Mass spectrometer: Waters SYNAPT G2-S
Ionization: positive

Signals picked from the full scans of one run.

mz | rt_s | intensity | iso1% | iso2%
297.257 | 24 | 1.1e3 | - | -
282.279 | 24 | 1.0e3 | - | -
79.041 | 24 | 1.0e3 | - | -
362.998 | 24 | 9.9e2 | - | -
133.088 | 24 | 9.8e2 | - | -
485.358 | 24 | 9.5e2 | - | -
487.184 | 24 | 8.9e2 | - | -
489.208 | 24 | 8.9e2 | - | -
247.242 | 24 | 8.7e2 | - | -
161.132 | 24 | 8.6e2 | - | -
209.116 | 24 | 8.4e2 | - | -
553.390 | 25 | 2.2e4 | 35 | 12
239.549 | 25 | 9.1e3 | - | -
271.263 | 25 | 9.0e3 | - | -
239.481 | 25 | 7.6e3 | - | -
239.656 | 25 | 5.8e3 | - | -
239.635 | 25 | 4.9e3 | - | -
747.431 | 25 | 4.6e3 | 62 | 26
239.460 | 25 | 4.4e3 | - | -
239.581 | 25 | 4.0e3 | - | -
433.137 | 25 | 3.9e3 | 31 | 59
331.187 | 25 | 3.7e3 | - | -
160.076 | 25 | 3.6e3 | - | -
393.985 | 25 | 3.6e3 | - | -
107.049 | 25 | 3.5e3 | - | -
394.045 | 25 | 2.9e3 | - | -
394.067 | 25 | 2.6e3 | - | -
123.055 | 25 | 2.3e3 | - | -
393.826 | 25 | 2.3e3 | - | -
797.343 | 25 | 2.1e3 | 67 | 65
394.082 | 25 | 2.1e3 | - | -
374.218 | 25 | 2.0e3 | - | -
421.231 | 25 | 1.8e3 | - | -
687.137 | 25 | 1.7e3 | - | -
138.055 | 25 | 1.7e3 | - | -
393.659 | 25 | 1.6e3 | - | -
249.184 | 25 | 1.5e3 | - | -
393.561 | 25 | 1.3e3 | - | -
240.629 | 25 | 1.3e3 | - | -
245.226 | 25 | 1.2e3 | - | -
309.242 | 25 | 1.2e3 | - | -
379.703 | 25 | 1.1e3 | - | -
376.300 | 25 | 1.1e3 | - | -
409.382 | 25 | 1.1e3 | - | -
381.225 | 25 | 1.1e3 | - | -
178.065 | 25 | 1.1e3 | - | -
383.367 | 25 | 1.0e3 | - | -
329.242 | 25 | 9.8e2 | - | -
689.138 | 25 | 9.7e2 | - | -
414.257 | 25 | 9.6e2 | - | -
191.143 | 25 | 8.7e2 | - | -
397.382 | 26 | 3.3e4 | 31 | 5
531.407 | 26 | 1.1e4 | 33 | -
395.367 | 26 | 1.1e4 | 31 | -
239.652 | 26 | 4.6e3 | - | -
239.414 | 26 | 4.4e3 | - | -
615.337 | 26 | 3.6e3 | 43 | -
393.996 | 26 | 3.0e3 | - | -
610.577 | 26 | 2.9e3 | 57 | -
239.466 | 26 | 2.5e3 | - | -
393.887 | 26 | 2.1e3 | - | -
369.351 | 26 | 2.1e3 | - | -
393.506 | 26 | 2.0e3 | - | -
393.694 | 26 | 1.9e3 | - | -
239.680 | 26 | 1.8e3 | - | -
672.286 | 26 | 1.4e3 | - | -
95.036 | 26 | 1.4e3 | - | -
395.032 | 26 | 1.4e3 | - | -
369.198 | 26 | 1.3e3 | - | -
341.305 | 26 | 1.2e3 | - | -
636.593 | 26 | 8.9e2 | - | -
685.435 | 27 | 2.1e4 | 43 | 10
663.454 | 27 | 1.5e4 | 45 | 11
401.144 | 27 | 4.8e3 | 28 | -
605.309 | 27 | 2.9e3 | 46 | 67
442.170 | 27 | 2.0e3 | - | -
569.386 | 27 | 1.6e3 | - | -
615.495 | 27 | 1.6e3 | - | -
134.097 | 27 | 8.3e2 | - | -
569.366 | 28 | 4.8e3 | 37 | -
638.608 | 28 | 4.6e3 | 39 | -
607.390 | 28 | 2.8e3 | 39 | -
542.373 | 28 | 2.0e3 | 69 | -
534.387 | 28 | 1.8e3 | 59 | -
806.507 | 28 | 1.6e3 | - | -
347.224 | 28 | 1.5e3 | - | -
523.379 | 28 | 1.3e3 | - | -
664.622 | 28 | 1.1e3 | - | -
577.389 | 28 | 1.0e3 | - | -
385.173 | 29 | 5.9e3 | - | -
143.016 | 29 | 2.4e3 | - | -
639.496 | 29 | 2.2e3 | 38 | -
521.421 | 29 | 2.1e3 | 31 | -
551.411 | 29 | 1.6e3 | - | -
535.383 | 29 | 1.3e3 | - | -
538.295 | 29 | 1.2e3 | - | -
538.498 | 29 | 9.9e2 | - | -
599.504 | 29 | 8.8e2 | - | -
538.551 | 29 | 8.4e2 | - | -
216.984 | 29 | 8.4e2 | - | -
601.519 | 29 | 8.2e2 | - | -
538.480 | 29 | 7.1e2 | - | -
417.189 | 29 | 7.0e2 | - | -
537.395 | 31 | 1.0e6 | 30 | 8
515.413 | 31 | 9.6e4 | 31 | 9
329.214 | 31 | 6.5e3 | 20 | -
599.365 | 31 | 2.9e3 | - | -
701.408 | 31 | 2.6e3 | 49 | -
666.639 | 31 | 2.5e3 | 47 | -
595.353 | 31 | 1.5e3 | - | -
575.392 | 31 | 1.4e3 | - | -
576.400 | 31 | 9.6e2 | - | -
537.770 | 31 | 8.3e2 | - | -
551.328 | 31 | 7.7e2 | - | -
641.510 | 32 | 1.6e3 | 39 | -
643.527 | 32 | 1.3e3 | - | -
556.439 | 32 | 1.0e3 | - | -
538.260 | 32 | 8.1e2 | - | -
557.371 | 32 | 7.0e2 | - | -
491.191 | 32 | 6.5e2 | - | -
589.337 | 32 | 6.0e2 | - | -
537.857 | 32 | 6.0e2 | - | -
277.685 | 32 | 4.7e2 | - | -
537.678 | 32 | 4.6e2 | - | -
553.369 | 33 | 7.0e4 | 31 | 16
647.459 | 33 | 1.4e3 | - | -
560.470 | 33 | 9.0e2 | - | -
603.533 | 33 | 8.6e2 | 48 | -
536.384 | 33 | 6.7e2 | - | -
538.047 | 33 | 6.2e2 | - | -
537.944 | 33 | 6.0e2 | - | -
594.416 | 33 | 5.9e2 | - | -
538.022 | 33 | 5.2e2 | - | -
538.349 | 34 | 1.4e3 | - | -
538.434 | 34 | 1.1e3 | - | -
565.426 | 34 | 1.1e3 | - | -
538.486 | 34 | 6.0e2 | - | -
537.889 | 34 | 5.6e2 | - | -
689.548 | 34 | 4.9e2 | - | -
538.792 | 34 | 4.0e2 | - | -
239.163 | 34 | 3.9e2 | - | -
538.541 | 35 | 8.9e2 | - | -
537.759 | 35 | 5.7e2 | - | -
551.632 | 35 | 4.4e2 | - | -
537.870 | 35 | 3.9e2 | - | -
619.443 | 35 | 3.2e2 | - | -
538.167 | 36 | 4.2e2 | - | -
321.240 | 36 | 3.2e2 | - | -
538.324 | 37 | 6.9e2 | - | -
721.386 | 37 | 4.9e2 | - | -
198.001 | 37 | 3.7e2 | - | -
577.517 | 37 | 3.2e2 | - | -
571.372 | 38 | 6.0e2 | - | -
538.107 | 38 | 4.2e2 | - | -
538.038 | 38 | 4.1e2 | - | -
338.344 | 38 | 3.6e2 | - | -
566.429 | 40 | 4.9e2 | - | -
137.082 | 40 | 2.9e2 | - | -
516.784 | 40 | 2.5e2 | - | -
538.187 | 41 | 4.0e2 | - | -
452.740 | 41 | 3.1e2 | - | -
148.087 | 41 | 2.9e2 | - | -
213.111 | 41 | 2.9e2 | - | -
535.377 | 42 | 3.7e2 | - | -
280.891 | 42 | 2.7e2 | - | -
125.986 | 42 | 2.5e2 | - | -
645.535 | 43 | 5.3e2 | - | -
242.926 | 43 | 2.7e2 | - | -
463.175 | 43 | 2.7e2 | - | -
283.225 | 43 | 2.2e2 | - | -
183.194 | 43 | 2.2e2 | - | -
496.766 | 44 | 3.0e2 | - | -
381.261 | 44 | 2.7e2 | - | -
589.316 | 44 | 2.7e2 | - | -
256.263 | 44 | 2.4e2 | - | -
179.981 | 44 | 2.1e2 | - | -
330.215 | 46 | 3.4e2 | - | -
140.951 | 46 | 3.2e2 | - | -
659.500 | 46 | 2.8e2 | - | -
123.092 | 46 | 2.7e2 | - | -
125.071 | 46 | 2.3e2 | - | -
187.003 | 46 | 2.2e2 | - | -
430.225 | 47 | 4.2e2 | - | -
861.655 | 48 | 2.7e2 | - | -
159.007 | 48 | 2.0e2 | - | -
224.956 | 50 | 4.3e2 | - | -
178.133 | 50 | 2.4e2 | - | -
429.240 | 51 | 3.3e2 | - | -
191.107 | 51 | 2.3e2 | - | -
170.990 | 51 | 2.2e2 | - | -
365.278 | 52 | 2.1e2 | - | -
